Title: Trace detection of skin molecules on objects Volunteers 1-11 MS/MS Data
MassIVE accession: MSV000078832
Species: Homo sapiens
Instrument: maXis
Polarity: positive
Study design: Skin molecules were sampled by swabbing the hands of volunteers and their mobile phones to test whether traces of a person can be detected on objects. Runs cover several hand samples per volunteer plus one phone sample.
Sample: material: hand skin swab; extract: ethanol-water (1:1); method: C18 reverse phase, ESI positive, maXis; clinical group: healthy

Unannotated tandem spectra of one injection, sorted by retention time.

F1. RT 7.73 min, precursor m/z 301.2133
124.1192 65.0,
173.1591 50.0,
221.2328 83.3,
226.2276 41.6,
238.9200 100.0,
240.2375 63.3,
241.2453 70.0,
256.3023 71.6,
257.7627 51.6,
258.1524 60.0,
258.2528 95.0,
259.2569 71.6,
265.1884 63.3,
276.2650 31.7

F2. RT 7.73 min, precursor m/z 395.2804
93.0307 18.5,
158.9911 18.9,
159.0137 15.4,
174.9933 19.2,
182.0510 15.0,
189.0102 17.1,
190.9868 14.0,
195.0319 12.6,
203.0197 15.0,
211.0233 16.4,
211.1013 12.2,
217.0492 15.0,
220.0305 12.6,
233.0175 15.7,
289.8798 12.6,
290.1711 12.6,
295.1923 14.0,
313.2031 19.9,
325.2042 15.4,
331.1707 13.6,
342.1473 16.8,
349.1802 10.8,
351.3354 12.9,
351.8053 11.5,
357.1487 11.5,
361.1478 12.2,
367.1862 15.4,
395.2772 100.0

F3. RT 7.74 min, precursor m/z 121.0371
103.9516 57.0,
121.0343 100.0

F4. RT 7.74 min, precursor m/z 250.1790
166.8732 2.8,
170.1780 26.0,
187.1228 26.4,
243.1130 9.9,
250.1822 100.0

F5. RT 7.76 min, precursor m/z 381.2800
99.0804 39.0,
113.1394 36.2,
128.1059 24.8,
135.1119 41.1,
139.1155 21.3,
140.1189 32.6,
163.1406 23.4,
167.1430 34.7,
211.0232 19.2,
225.1041 19.2,
226.2185 36.9,
226.9520 24.1,
251.2267 20.6,
295.1965 28.4,
313.2060 68.8,
331.2133 51.1,
335.3860 19.9,
336.3373 29.8,
337.9259 28.4,
338.3364 58.9,
339.1994 17.7,
339.3276 27.7,
357.6863 17.7,
360.2902 32.6,
379.3130 25.5,
379.3472 22.7,
379.3821 23.4,
381.2785 100.0

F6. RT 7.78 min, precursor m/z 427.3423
158.9634 8.4,
226.9517 12.0,
227.8367 4.6,
234.8730 12.3,
254.2145 13.6,
294.9324 13.9,
305.2449 11.2,
313.2118 4.9,
313.2646 12.3,
323.1914 8.7,
336.3154 6.3,
338.3537 10.4,
385.2267 10.1,
387.1614 3.5,
425.2872 20.4,
427.3414 100.0

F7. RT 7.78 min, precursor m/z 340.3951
95.0849 3.3,
100.0767 7.3,
107.0793 9.1,
111.0400 8.9,
112.8750 4.4,
129.0607 11.9,
189.0428 5.7,
199.8327 4.4,
220.1483 4.9,
239.2519 7.1,
246.0708 5.5,
295.2032 9.5,
301.2094 9.1,
303.2986 6.4,
304.2519 7.7,
321.3170 8.0,
322.2660 7.1,
331.2139 8.2,
333.8397 7.1,
338.3484 8.2,
340.3958 100.0

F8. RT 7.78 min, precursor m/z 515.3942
89.0589 20.2,
93.0748 28.9,
133.0785 12.0,
187.0954 21.6,
226.9475 13.5,
233.1357 20.2,
239.2352 16.8,
247.0890 21.2,
257.2742 17.3,
257.7944 16.3,
309.1840 14.9,
311.2964 16.8,
314.3286 18.3,
315.7830 12.5,
334.9417 14.4,
362.9375 19.7,
450.3087 13.9,
451.3095 13.9,
453.3737 20.7,
469.1521 12.5,
470.3504 17.8,
473.1323 14.9,
499.3694 15.9,
500.4767 15.9,
501.2913 21.2,
509.2579 14.4,
513.4000 20.2,
515.3877 100.0

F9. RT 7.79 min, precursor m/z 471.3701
107.9661 50.7,
129.8405 47.9,
151.1431 66.2,
218.1081 53.5,
224.9071 38.0,
243.0880 53.5,
260.1758 54.9,
260.2046 42.2,
277.1879 53.5,
301.2101 60.5,
329.2298 8.5,
334.3087 62.0,
359.2225 47.9,
362.3997 22.5,
387.2358 40.8,
406.3351 100.0,
411.3123 46.5,
429.3793 46.5,
444.3145 76.0,
451.5503 15.5,
469.1650 50.7,
469.3640 49.3

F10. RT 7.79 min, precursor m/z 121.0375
97.0283 86.0,
103.9565 100.0,
108.7113 26.3,
115.2199 33.3,
121.0349 84.2

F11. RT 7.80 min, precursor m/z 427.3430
158.9633 6.4,
220.9398 9.1,
223.0912 7.4,
226.9537 20.6,
235.2417 7.6,
263.1224 6.3,
292.0880 7.4,
299.0152 6.3,
301.2168 6.4,
313.2081 7.1,
336.3259 8.0,
338.3446 8.0,
349.2950 6.4,
362.8804 8.0,
367.7919 9.3,
369.2045 5.9,
370.1797 8.5,
384.3448 6.1,
385.2343 5.9,
389.2027 10.5,
400.3501 6.9,
412.3735 7.4,
416.8241 6.9,
422.3443 9.0,
424.3003 6.4,
425.2820 21.8,
425.3437 6.3,
427.3379 100.0

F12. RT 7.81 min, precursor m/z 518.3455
115.0917 22.2,
164.9823 15.6,
166.0852 23.6,
221.1320 16.5,
226.9488 10.9,
242.8584 10.4,
263.1256 22.2,
317.9140 23.1,
321.8125 15.6,
344.9854 24.5,
382.2965 20.8,
404.1835 11.3,
421.2210 17.0,
430.0469 11.3,
432.2232 14.1,
441.3638 19.3,
442.3544 8.0,
455.1750 13.7,
458.2565 11.8,
479.1035 16.5,
507.8403 19.8,
515.3902 89.2,
515.8676 24.1,
516.3460 33.0,
516.3903 47.6,
516.7534 30.2,
516.8393 26.4,
518.3427 100.0

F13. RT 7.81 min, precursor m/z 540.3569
89.0607 19.2,
125.1293 30.1,
157.0433 20.5,
158.1044 26.3,
211.0114 7.7,
229.9277 41.7,
239.2302 24.4,
283.2637 18.6,
292.8874 23.7,
320.8571 11.5,
328.1586 22.4,
358.2353 34.6,
360.3238 12.8,
384.2200 16.7,
406.3315 26.3,
423.2808 8.3,
431.1571 22.4,
438.9852 14.1,
453.1024 25.0,
455.2429 17.3,
466.3343 19.9,
497.3268 32.1,
507.4986 28.2,
508.3872 10.9,
529.3802 30.1,
540.3563 100.0

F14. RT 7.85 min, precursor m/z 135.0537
108.0403 38.1,
115.9639 31.3,
135.0536 100.0

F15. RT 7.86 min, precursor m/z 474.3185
81.0723 15.3,
89.0682 10.3,
124.0769 13.9,
127.1619 14.2,
141.1447 12.1,
171.1078 11.5,
218.9751 12.7,
220.9485 15.9,
295.2063 10.9,
311.0679 10.6,
340.2253 11.8,
360.3239 28.9,
388.2457 10.3,
398.3269 13.0,
406.3302 47.5,
407.2880 10.3,
407.3278 30.4,
433.2780 15.6,
435.3089 10.3,
450.2194 11.2,
459.7561 10.6,
463.3281 10.9,
471.2085 10.3,
471.3129 10.6,
471.3683 24.8,
472.3646 55.8,
472.4197 14.2,
474.3159 100.0

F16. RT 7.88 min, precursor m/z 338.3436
78.0004 22.4,
93.0671 18.6,
95.0809 19.0,
97.0659 23.6,
97.0988 18.6,
109.1030 40.5,
111.1175 19.8,
114.0954 19.8,
126.9692 17.7,
139.1106 21.1,
142.1366 16.9,
153.1276 26.6,
163.1506 18.6,
167.1506 19.8,
173.1013 19.0,
177.1624 25.7,
205.1931 17.3,
237.2287 16.0,
240.2341 16.0,
251.0122 18.1,
282.2771 18.1,
288.9456 15.6,
296.2976 16.5,
296.3489 16.5,
303.3055 18.6,
321.3111 40.1,
328.9193 17.3,
338.3447 100.0

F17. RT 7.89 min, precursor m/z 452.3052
136.1614 3.2,
187.1552 21.9,
269.1410 24.1,
300.1236 23.0,
311.2331 17.7,
331.0762 8.0,
333.6797 3.2,
360.3125 16.0,
361.1246 25.7,
381.3289 16.0,
381.8923 8.0,
384.3058 15.5,
385.3397 17.7,
397.0620 11.2,
397.2641 21.9,
414.1930 15.0,
435.3549 12.8,
450.2788 18.2,
450.3189 13.9,
452.3023 100.0

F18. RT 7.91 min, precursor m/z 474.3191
87.0434 38.4,
90.9761 32.0,
99.0566 33.6,
99.1121 33.6,
121.0123 22.4,
161.0919 25.6,
187.9533 32.0,
218.1080 34.4,
218.9224 23.2,
248.1843 25.6,
324.3509 25.6,
341.0920 39.2,
341.2389 38.4,
356.8177 26.4,
360.3204 49.6,
361.3176 73.6,
397.3277 28.0,
399.8491 40.0,
406.3258 64.8,
407.3355 35.2,
411.1751 33.6,
433.2288 24.0,
435.3094 22.4,
471.3583 100.0,
471.4207 32.8,
472.3676 64.8,
472.7776 31.2,
474.3131 23.2

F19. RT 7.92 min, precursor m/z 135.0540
115.9606 11.4,
122.1241 1.6,
135.0513 100.0

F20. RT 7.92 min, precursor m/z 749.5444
89.0026 3.3,
146.1144 3.1,
181.0967 4.1,
186.1227 3.8,
226.9457 4.8,
270.8208 3.4,
282.8388 3.8,
290.9167 3.5,
299.1185 5.9,
311.8932 4.3,
327.2227 3.1,
362.9298 3.7,
365.1386 9.6,
366.3441 3.0,
367.1516 3.3,
391.2105 3.4,
406.3259 3.4,
482.2650 3.4,
495.3419 3.1,
546.3343 3.0,
608.4309 3.7,
690.0930 3.3,
699.1561 3.4,
702.5206 3.7,
703.9288 3.5,
741.1669 3.3,
746.1838 3.7,
749.5394 100.0

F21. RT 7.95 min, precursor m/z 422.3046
125.0226 30.4,
150.1398 34.2,
166.0032 12.4,
309.3344 32.9,
327.1220 28.6,
327.2371 23.6,
329.2045 26.1,
339.2249 16.1,
353.0147 32.9,
357.3289 29.2,
386.2618 24.2,
394.2888 20.5,
395.0079 8.1,
420.3179 23.6,
422.3011 100.0

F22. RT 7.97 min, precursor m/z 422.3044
90.9779 29.2,
187.2150 4.4,
220.9368 27.0,
260.8947 11.7,
309.8381 32.8,
313.2081 10.2,
386.2890 8.8,
422.3081 100.0

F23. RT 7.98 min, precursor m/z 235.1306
136.0593 35.7,
165.1663 23.8,
210.8901 27.8,
220.8984 16.7,
235.1280 100.0

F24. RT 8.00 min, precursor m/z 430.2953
113.1245 28.8,
158.9627 25.7,
194.9956 12.0,
226.9584 100.0,
262.9290 6.3,
288.2463 14.7,
321.3134 15.7,
338.3350 19.9,
341.9520 20.4,
371.1830 16.7,
387.8112 6.8,
407.3045 20.4,
409.2979 16.7,
428.3042 19.9,
430.2929 46.1

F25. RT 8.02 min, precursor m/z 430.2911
158.9656 53.0,
166.0852 100.0,
168.1034 96.1,
168.1240 35.3,
171.1340 62.7,
226.9536 92.2,
261.1808 100.0,
283.2638 90.2,
316.2320 53.0,
338.3572 96.1,
343.2773 37.3,
354.2863 33.3,
362.9336 51.0,
365.2409 56.9,
365.3512 62.7,
369.3614 19.6,
372.3412 86.2,
381.2863 23.5,
384.0252 17.6,
387.2004 72.6,
407.2965 78.4,
408.2684 54.9,
410.2964 82.4,
411.3606 60.8,
413.3153 47.0,
425.3171 64.7,
428.1766 58.8,
428.2950 47.0

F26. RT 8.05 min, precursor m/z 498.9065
121.0997 33.9,
158.9712 42.6,
226.9504 100.0,
247.1762 40.0,
265.1328 45.2,
279.8861 28.7,
313.2642 62.6,
325.1067 48.7,
338.1923 34.8,
360.9089 38.3,
364.3327 20.9,
381.2781 23.5,
382.2613 16.5,
384.3055 28.7,
385.2457 40.9,
425.3270 24.4,
457.1754 27.8,
461.3054 27.8,
461.3353 20.0,
466.3206 39.1,
470.2678 25.2,
479.4123 16.5,
483.3701 41.7,
496.3688 23.5,
496.8253 27.0,
496.8697 32.2,
497.3442 27.0,
497.3974 22.6

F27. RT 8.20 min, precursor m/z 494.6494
90.9780 50.0,
148.1167 70.8,
181.1155 100.0,
193.0895 54.2,
203.0592 50.0,
214.1550 97.2,
219.1255 70.8,
226.9499 86.1,
230.1782 62.5,
232.1347 86.1,
292.9556 72.2,
333.7924 80.5,
368.8303 51.4,
395.2689 51.4,
421.3070 56.9,
423.3015 56.9,
425.1203 51.4,
425.3377 50.0,
453.3123 75.0,
453.3610 68.1,
467.2628 50.0,
472.2545 58.3,
481.2436 56.9,
487.3142 55.6

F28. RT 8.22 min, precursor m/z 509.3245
86.1051 7.6,
109.1015 9.3,
113.0948 8.2,
133.0853 9.7,
188.1014 11.4,
199.1275 9.3,
201.1139 9.9,
213.1577 8.2,
217.9523 8.2,
226.9458 9.9,
271.2365 6.5,
279.8164 8.2,
289.1586 6.9,
323.1626 8.6,
378.9209 9.5,
395.2449 9.3,
417.9049 11.2,
439.2894 9.1,
439.3269 7.8,
441.3511 8.6,
463.9580 6.5,
477.2507 9.3,
502.3233 15.2,
507.6610 9.9,
509.3188 100.0

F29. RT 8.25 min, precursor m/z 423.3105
128.9557 23.3,
158.9632 24.6,
186.8396 16.3,
198.1044 20.0,
201.1540 15.3,
218.9163 12.1,
218.9752 4.2,
261.2416 12.1,
288.1954 14.9,
350.3550 22.3,
364.4239 7.4,
375.2131 20.9,
376.3428 21.4,
376.8870 15.3,
377.2114 15.3,
381.8882 7.9,
385.2263 20.5,
385.2614 20.5,
385.6988 18.6,
385.7691 10.2,
386.0777 13.5,
386.2341 14.0,
387.2823 17.7,
420.3361 24.2,
420.3722 14.4,
421.2045 15.3,
421.2861 12.1,
423.3053 100.0

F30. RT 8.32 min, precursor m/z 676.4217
117.0890 13.6,
139.1529 7.8,
210.1169 8.2,
222.1299 7.2,
233.1842 6.6,
277.1348 7.1,
310.8648 8.1,
320.1789 8.1,
388.3519 6.5,
447.8892 8.7,
491.8203 9.2,
524.8599 6.5,
576.4115 7.6,
598.3960 7.4,
598.8914 7.8,
600.4314 7.5,
606.3842 7.6,
639.3528 6.6,
642.4233 100.0,
642.6510 7.4,
642.9229 77.8,
643.4250 41.0,
643.9334 13.1,
644.9421 6.5,
660.0100 7.4,
673.4256 7.4,
673.9207 12.5,
674.4685 7.5

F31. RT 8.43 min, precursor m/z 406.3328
149.0576 4.9,
158.9688 5.4,
184.8879 5.3,
207.0668 4.5,
263.1973 4.8,
264.0628 5.5,
268.8579 4.7,
287.0596 4.3,
294.7222 2.6,
301.8393 2.3,
337.2943 4.2,
347.6920 3.8,
349.1918 2.4,
359.6682 3.7,
360.3250 21.1,
361.3312 4.8,
362.4344 4.8,
363.8595 3.6,
390.3189 3.3,
404.3192 6.0,
406.3328 100.0

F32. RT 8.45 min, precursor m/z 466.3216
82.9421 3.2,
111.1198 3.5,
113.0633 4.1,
164.1024 5.0,
177.1154 3.1,
178.0109 3.6,
184.1151 3.7,
199.1251 3.9,
221.1413 4.1,
226.9582 4.7,
235.1355 3.7,
243.9542 4.2,
254.1387 4.2,
276.1528 4.5,
288.9292 2.8,
301.1553 2.9,
329.1905 4.6,
329.2446 2.6,
329.6887 4.5,
340.9015 3.6,
393.2988 3.4,
410.3252 2.8,
455.8211 3.8,
463.3123 2.5,
463.3636 2.7,
464.3058 4.9,
464.5020 2.5,
466.3204 100.0

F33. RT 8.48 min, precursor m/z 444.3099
95.9342 16.7,
226.9546 15.9,
243.9349 20.6,
309.0997 8.6,
309.9850 11.2,
375.1437 16.7,
377.3041 26.2,
378.3324 9.9,
404.3672 17.6,
416.0162 16.3,
417.1894 6.9,
421.2494 10.3,
427.4810 15.5,
433.3029 27.9,
441.8064 7.7,
442.2287 12.4,
442.3667 17.6,
444.3065 100.0

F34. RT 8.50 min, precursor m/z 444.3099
141.1609 7.2,
222.2329 6.8,
226.9451 3.4,
227.9530 5.9,
228.1692 3.9,
243.9344 8.1,
264.9217 2.6,
339.9237 3.7,
348.8332 4.6,
370.4006 3.1,
382.0505 3.7,
398.0363 4.9,
401.3285 6.2,
441.3373 4.1,
442.4661 5.0,
444.3036 100.0

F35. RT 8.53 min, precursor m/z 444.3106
85.1040 95.9,
87.0414 77.1,
89.0551 97.9,
118.9665 75.0,
124.0769 45.8,
136.0731 66.7,
177.1067 95.9,
271.1512 75.0,
284.3289 52.1,
306.8938 66.7,
341.3340 100.0,
378.3208 75.0,
379.2188 58.3,
393.0138 75.0,
399.2245 70.9,
399.2722 62.5,
427.3576 62.5,
428.3779 91.7,
441.3090 89.6,
442.3165 83.4,
442.3458 50.0

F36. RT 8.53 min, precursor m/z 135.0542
107.8915 74.5,
135.0542 100.0

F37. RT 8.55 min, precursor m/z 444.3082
190.9043 16.6,
193.1920 22.5,
207.2068 6.4,
242.9208 48.7,
243.1502 34.8,
271.1158 10.2,
294.9302 18.2,
353.2206 17.1,
378.3062 6.4,
397.3519 10.2,
401.2586 15.0,
420.3405 24.6,
425.3996 19.3,
437.8448 19.3,
441.2891 30.5,
441.3643 10.2,
441.7237 8.6,
441.7697 7.5,
442.3008 19.8,
444.3078 100.0

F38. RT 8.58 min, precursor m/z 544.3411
81.0403 35.5,
115.1118 35.5,
226.9492 31.9,
231.1935 28.1,
243.1813 40.7,
244.1686 24.4,
263.1520 31.1,
265.1367 30.4,
311.2828 37.8,
323.1418 32.6,
361.3294 29.6,
371.2334 29.6,
406.3254 57.0,
407.3333 25.2,
408.9244 25.2,
444.3109 37.8,
446.3087 26.7,
447.2840 25.2,
476.9954 45.2,
510.3418 100.0,
510.3902 27.4,
510.8471 52.6,
511.3424 37.8,
511.3546 31.1,
511.8426 38.5,
524.8060 40.7,
540.8416 34.1,
541.8782 37.0

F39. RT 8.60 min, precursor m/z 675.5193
104.0855 8.1,
129.0056 7.6,
175.1091 8.1,
191.0692 8.9,
200.9534 7.2,
226.9503 14.8,
252.8750 8.1,
268.9325 10.0,
321.2389 11.2,
322.2479 11.2,
337.1659 8.8,
338.3392 7.4,
351.7231 11.3,
374.8979 7.2,
377.2671 14.3,
400.9000 7.7,
406.3421 9.6,
438.8149 7.2,
472.9034 7.6,
559.9525 7.2,
606.4363 9.1,
633.5432 7.6,
640.3747 9.1,
642.4160 9.4,
672.4806 7.4,
672.7689 8.6,
673.4633 7.2,
675.5172 100.0

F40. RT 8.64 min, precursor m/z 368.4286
123.1197 88.2,
162.8918 100.0,
184.8958 47.4,
195.2013 49.2,
239.2582 50.8,
272.0203 44.1,
281.9868 23.7,
287.2816 57.6,
291.7180 42.4,
310.3324 10.2,
313.2296 69.5,
320.8610 67.8,
322.3448 55.9,
329.2480 49.2,
337.0053 49.2,
342.3202 42.4,
350.2849 20.3

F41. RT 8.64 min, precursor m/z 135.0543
87.9849 37.5,
111.9368 21.6,
135.0518 100.0

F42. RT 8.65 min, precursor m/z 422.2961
90.9799 17.7,
145.1018 19.1,
150.0132 25.0,
216.9232 15.2,
220.9371 13.2,
312.1534 26.0,
317.1241 12.7,
323.1594 19.1,
336.7023 22.5,
343.1413 17.7,
348.3222 25.5,
350.1583 18.1,
393.3616 28.4,
419.3134 14.7,
420.3015 34.3,
422.2974 100.0

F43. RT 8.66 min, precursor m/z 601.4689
128.9536 5.8,
226.9547 4.7,
245.8494 4.8,
261.1101 4.0,
263.1262 5.2,
264.1366 6.1,
278.8260 3.8,
286.1297 4.4,
291.0829 4.1,
294.9436 5.2,
315.9138 4.0,
345.2073 4.2,
362.9413 5.1,
362.9981 5.8,
383.8812 3.8,
428.2714 5.0,
430.8973 4.0,
433.3987 5.0,
450.3340 4.3,
552.3539 5.3,
556.5734 4.9,
583.4523 5.3,
597.9049 5.6,
598.4080 4.3,
599.3185 5.2,
599.4052 5.8,
599.4496 4.8,
601.4637 100.0

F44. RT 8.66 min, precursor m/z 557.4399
123.1130 6.6,
140.1424 5.8,
159.0462 6.9,
216.9183 7.0,
216.9435 5.9,
221.9314 6.9,
223.1389 6.7,
226.9459 13.0,
260.1790 8.5,
307.0858 7.7,
332.2137 5.9,
352.8958 5.1,
362.9375 5.1,
366.8964 5.8,
388.7754 5.3,
411.2800 6.2,
413.2790 5.9,
420.3116 5.3,
420.8785 6.1,
422.8066 6.4,
553.2096 5.3,
553.8707 21.1,
553.9114 7.4,
554.3789 15.7,
554.8860 17.0,
555.3682 6.1,
555.8839 5.8,
557.4395 100.0

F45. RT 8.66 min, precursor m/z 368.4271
123.1329 11.9,
131.8973 7.5,
194.0442 17.0,
198.1046 16.7,
216.9523 14.6,
324.3223 11.2,
349.3510 10.5,
366.1881 6.1,
366.4089 12.2,
368.4247 100.0

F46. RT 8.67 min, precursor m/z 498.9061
90.9744 26.6,
158.9654 38.7,
159.9655 22.6,
219.2345 11.6,
226.9513 100.0,
227.1887 6.0,
265.1104 15.6,
294.9391 35.2,
295.0871 8.0,
295.2272 20.6,
303.2640 18.1,
314.2722 23.6,
320.8644 15.1,
360.3354 20.1,
362.9340 33.7,
363.1687 15.1,
366.9726 20.1,
388.3442 19.1,
400.2589 17.6,
417.3646 20.6,
430.9105 22.1,
431.9218 21.6,
466.8287 42.2,
475.3976 17.1,
496.8172 49.2,
497.3772 20.1

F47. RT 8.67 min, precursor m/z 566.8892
145.0849 21.7,
158.9663 58.1,
163.9392 24.5,
183.0612 19.6,
209.1177 39.2,
226.9515 76.9,
235.1291 25.2,
241.2433 28.7,
259.0317 30.1,
294.1585 24.5,
294.9421 39.2,
333.9306 31.5,
349.1949 19.6,
360.3165 24.5,
362.9279 46.9,
364.9408 32.2,
382.2968 21.0,
397.1414 25.2,
406.3218 24.5,
413.2548 20.3,
414.2945 27.3,
428.3290 30.8,
430.9129 100.0,
519.3386 22.4,
532.9055 30.1,
547.4614 22.4,
549.2638 30.1,
564.9000 42.0

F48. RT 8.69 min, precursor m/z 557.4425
95.0924 3.7,
158.9625 3.6,
176.0178 2.9,
192.1010 4.4,
223.1236 4.1,
225.8801 3.4,
226.9454 3.6,
274.9831 3.5,
301.1681 4.4,
336.1359 3.6,
336.6831 3.3,
352.8981 3.0,
353.1971 4.3,
362.9367 4.6,
406.3330 4.3,
424.8734 3.7,
437.7935 4.1,
474.9413 4.4,
515.3521 4.0,
551.6984 3.7,
553.3768 3.4,
553.8806 8.8,
554.3859 10.6,
554.7579 3.4,
554.9054 5.8,
555.3951 3.8,
555.7795 3.6,
557.4390 100.0

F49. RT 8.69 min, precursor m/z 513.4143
90.9797 4.4,
158.9631 10.1,
160.9654 5.4,
175.9465 4.5,
222.9008 2.6,
226.9491 8.0,
235.1209 4.8,
243.9413 5.2,
308.9911 3.9,
337.7605 4.8,
360.3459 3.9,
362.9216 3.6,
400.8830 3.7,
413.2700 3.3,
423.6567 3.9,
429.2836 6.2,
430.8922 7.0,
435.6613 3.8,
437.1654 5.0,
447.8926 3.1,
485.5673 5.5,
488.3982 3.0,
493.1965 3.0,
501.8381 5.7,
510.3346 3.3,
510.3750 7.9,
510.8379 5.0,
513.4117 100.0

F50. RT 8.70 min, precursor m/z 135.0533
81.9487 7.2,
123.9641 15.5,
131.8768 15.5,
135.0526 100.0

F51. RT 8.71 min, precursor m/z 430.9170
90.9800 14.2,
123.1152 11.6,
158.9639 63.2,
159.9631 20.2,
162.1362 9.8,
197.1261 9.5,
226.9514 100.0,
226.9819 9.5,
227.9508 7.7,
229.0000 12.8,
292.9149 8.9,
292.9693 9.8,
294.9329 13.1,
311.2965 11.0,
316.1578 11.3,
338.3428 19.3,
339.3423 9.8,
345.2296 7.1,
362.9219 11.9,
363.9196 11.9,
388.3582 12.8,
407.4814 15.7,
410.4255 10.4,
412.3820 9.8,
428.2921 10.7,
429.2805 10.4,
429.3201 12.8,
429.3680 13.1
